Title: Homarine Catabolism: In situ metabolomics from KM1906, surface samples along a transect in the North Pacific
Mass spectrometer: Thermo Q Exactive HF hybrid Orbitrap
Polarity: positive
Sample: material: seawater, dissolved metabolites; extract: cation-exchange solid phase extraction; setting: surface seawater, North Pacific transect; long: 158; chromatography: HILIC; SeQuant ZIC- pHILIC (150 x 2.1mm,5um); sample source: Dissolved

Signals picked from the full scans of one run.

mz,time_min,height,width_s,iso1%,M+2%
99.025,6.97,1.5e4,6,-,-
118.052,6.99,7.7e4,11,-,-
153.091,6.99,1.9e4,53,-,-
227.201,6.99,1.6e4,10,-,-
77.039,7.02,2.7e4,38,-,-
157.097,7.02,2.0e4,35,-,-
158.081,7.02,1.9e4,47,-,-
382.131,7.02,1.9e4,14,-,-
230.065,7.02,1.8e4,19,-,-
316.189,7.03,2.0e4,36,-,-
226.211,7.03,2.0e4,63,-,-
319.055,7.03,1.6e4,15,-,-
356.280,7.03,1.5e4,11,-,-
209.043,7.05,3.1e4,23,-,-
114.067,7.05,1.9e4,17,-,-
124.112,7.05,1.7e4,8,-,-
399.347,7.05,1.6e4,13,-,-
189.149,7.05,1.5e4,9,-,-
141.139,7.06,7.5e4,169,-,-
154.087,7.06,2.7e4,37,-,-
99.038,7.06,1.9e4,13,-,-
212.165,7.06,1.8e4,6,-,-
230.085,7.06,1.8e4,58,-,-
162.107,7.06,1.6e4,12,-,-
241.004,7.06,1.6e4,8,-,-
165.139,7.08,2.7e4,76,-,-
114.105,7.08,2.4e4,29,-,-
141.066,7.08,2.0e4,42,-,-
151.112,7.08,1.6e4,5,-,-
200.128,7.08,1.5e4,6,-,-
119.053,7.09,6.9e4,21,-,-
172.097,7.09,3.6e4,69,-,-
84.081,7.09,2.4e4,54,-,-
122.072,7.09,2.1e4,13,-,-
123.117,7.09,1.8e4,82,-,-
186.149,7.09,1.7e4,8,-,-
124.100,7.11,8.1e4,3,-,-
233.090,7.11,6.4e4,18,-,-
162.985,7.11,1.9e4,38,-,-
437.347,7.11,1.9e4,6,-,-
71.050,7.11,1.7e4,8,-,-
136.051,7.11,1.6e4,8,-,-
216.066,7.12,5.3e4,31,-,-
322.911,7.12,2.2e4,21,-,-
101.080,7.12,1.8e4,30,-,-
91.051,7.14,2.3e4,50,-,-
180.045,7.14,1.7e4,26,-,-
127.074,7.15,7.4e4,6,-,-
117.066,7.15,1.7e4,7,-,-
188.027,7.17,2.9e4,17,-,-
214.984,7.17,2.6e4,20,-,-
193.134,7.17,2.5e4,8,-,-
166.975,7.17,2.3e4,9,-,-
88.096,7.17,1.6e4,7,-,-
145.097,7.17,1.5e4,5,-,-
391.961,7.18,3.7e4,16,-,-
225.135,7.18,3.2e4,21,-,-
332.186,7.18,2.7e4,16,-,-
199.054,7.18,2.3e4,42,-,-
416.374,7.18,1.7e4,11,-,-
145.986,7.18,1.5e4,7,-,-
241.155,7.20,7.9e4,339,-,-
200.968,7.20,1.9e4,5,-,-
136.076,7.20,1.6e4,21,-,-
124.052,7.20,1.5e4,18,-,-
256.166,7.21,3.4e4,86,-,-
154.050,7.21,3.3e4,29,-,-
401.888,7.21,2.4e4,14,-,-
100.040,7.21,2.3e4,16,-,-
227.318,7.23,3.3e4,32,-,-
258.040,7.24,3.2e4,23,-,-
353.936,7.24,2.7e4,11,-,-
63.064,7.24,2.4e4,25,-,-
78.956,7.24,2.3e4,5,-,-
108.927,7.24,1.9e4,5,-,-
136.022,7.26,4.9e4,16,-,-
208.128,7.26,4.7e4,22,-,-
150.965,7.26,3.5e4,17,-,-
117.139,7.26,2.9e4,111,-,-
318.028,7.26,2.8e4,10,-,-
208.935,7.26,2.8e4,69,-,-
113.071,7.26,2.4e4,43,-,-
135.011,7.26,2.3e4,8,-,-
537.167,7.26,2.0e4,7,-,-
60.082,7.26,1.5e4,10,-,-
168.158,7.28,2.6e4,24,-,-
222.112,7.28,2.2e4,11,-,-
141.964,7.28,1.8e4,11,-,-
144.928,7.29,7.6e4,35,-,-
84.057,7.29,3.3e4,18,-,-
148.097,7.29,3.1e4,11,-,-
213.160,7.29,2.2e4,6,-,-
167.107,7.29,2.1e4,38,-,-
106.948,7.29,2.0e4,6,-,-
115.948,7.31,4.6e4,13,-,-
193.095,7.31,4.1e4,44,-,-
105.045,7.31,3.9e4,129,-,-
95.086,7.31,3.2e4,28,-,-
198.186,7.31,3.0e4,26,-,-
248.164,7.31,2.9e4,69,-,-
112.040,7.31,2.9e4,4,-,-
244.118,7.31,2.3e4,21,-,-
212.033,7.32,4.9e4,54,-,-
127.087,7.32,2.9e4,20,-,-
152.128,7.32,2.3e4,43,-,-
162.985,7.32,1.7e4,8,-,-
85.077,7.34,7.3e4,202,-,-
180.381,7.34,4.4e4,20,-,-
178.987,7.34,3.9e4,32,-,-
181.646,7.34,3.9e4,20,-,-
124.076,7.34,3.0e4,4,-,-
179.064,7.34,2.7e4,20,-,-
104.969,7.34,2.4e4,21,-,-
411.056,7.34,2.3e4,24,-,-
239.065,7.35,5.1e4,9,-,-
199.127,7.35,4.9e4,18,-,-
256.059,7.35,3.9e4,43,-,-
474.894,7.35,3.4e4,18,-,-
109.102,7.35,3.1e4,26,-,-
165.988,7.38,8.3e4,20,-,-
100.937,7.38,7.1e4,23,-,-
163.001,7.38,6.1e4,6,-,-
93.045,7.38,3.4e4,28,-,-
106.053,7.38,3.3e4,68,-,-
145.995,7.38,3.1e4,7,-,-
174.113,7.38,2.6e4,53,-,-
251.223,7.38,2.4e4,29,-,-
329.280,7.40,4.7e4,15,-,-
240.919,7.40,3.8e4,24,-,-
155.154,7.40,3.7e4,29,-,-
420.333,7.40,3.2e4,14,-,-
90.917,7.40,3.0e4,23,-,-
84.045,7.40,1.8e4,7,-,-
136.994,7.41,3.8e4,26,-,-
108.081,7.41,3.4e4,26,-,-
195.088,7.43,3.8e4,186,-,-
193.002,7.43,3.6e4,25,-,-
73.077,7.44,6.9e4,20,-,-
175.072,7.44,4.4e4,13,-,-
178.123,7.44,3.2e4,28,-,-
227.316,7.46,4.5e4,21,-,-
144.077,7.46,4.5e4,21,-,-
211.108,7.46,3.6e4,18,-,-
107.071,7.46,3.5e4,36,-,-
312.041,7.47,5.8e4,270,-,-
235.081,7.47,5.8e4,13,-,-
118.420,7.47,3.5e4,9,-,-
117.754,7.47,2.8e4,19,-,-
399.110,7.47,2.7e4,23,-,-
166.975,7.47,2.4e4,6,-,-
71.069,7.47,1.8e4,19,-,-
354.099,7.49,4.5e4,28,-,-
384.359,7.49,3.3e4,11,-,-
234.186,7.49,3.3e4,53,-,-
158.081,7.49,3.1e4,36,-,-
213.160,7.49,2.9e4,12,-,-
176.140,7.50,6.6e4,13,-,-
392.288,7.50,5.4e4,280,-,-
103.087,7.50,4.4e4,167,-,-
318.028,7.50,3.3e4,8,-,-
123.103,7.52,6.9e4,23,-,-
186.197,7.52,2.7e4,20,-,-
120.056,7.52,2.0e4,9,-,-
240.952,7.54,3.8e4,18,-,-
126.105,7.54,3.4e4,20,-,-
112.087,7.54,3.2e4,12,-,-
122.097,7.54,3.1e4,10,-,-
80.949,7.54,2.2e4,10,-,-
155.118,7.54,2.1e4,16,-,-
166.059,7.55,2.8e4,15,-,-
97.065,7.55,2.1e4,47,-,-
62.073,7.55,1.9e4,6,-,-
84.045,7.55,1.7e4,5,-,-
259.997,7.57,6.4e4,23,-,-
258.963,7.57,3.0e4,16,-,-
157.170,7.57,2.6e4,6,-,-
126.055,7.57,2.4e4,19,-,-
213.094,7.57,2.3e4,31,-,-
251.985,7.57,1.9e4,11,-,-
242.046,7.58,3.5e4,21,-,-
200.968,7.58,2.1e4,19,-,-
101.080,7.58,2.0e4,92,-,-
151.050,7.58,1.9e4,17,-,-
170.154,7.60,2.5e4,15,-,-
198.128,7.60,2.1e4,7,-,-
84.081,7.60,1.8e4,50,-,-
430.025,7.60,1.6e4,11,-,-
166.108,7.61,2.6e4,20,-,-
154.086,7.61,1.8e4,34,-,-
430.058,7.63,3.8e4,21,-,-
204.123,7.63,3.1e4,19,-,-
124.040,7.63,2.6e4,7,-,-
168.158,7.63,2.5e4,40,-,-
324.935,7.63,2.1e4,17,-,-
456.884,7.63,2.0e4,10,-,-
105.034,7.63,1.9e4,8,-,-
286.213,7.63,1.7e4,34,-,-
155.054,7.64,3.6e4,21,-,-
182.082,7.64,2.0e4,11,-,-
261.144,7.64,1.9e4,8,-,-
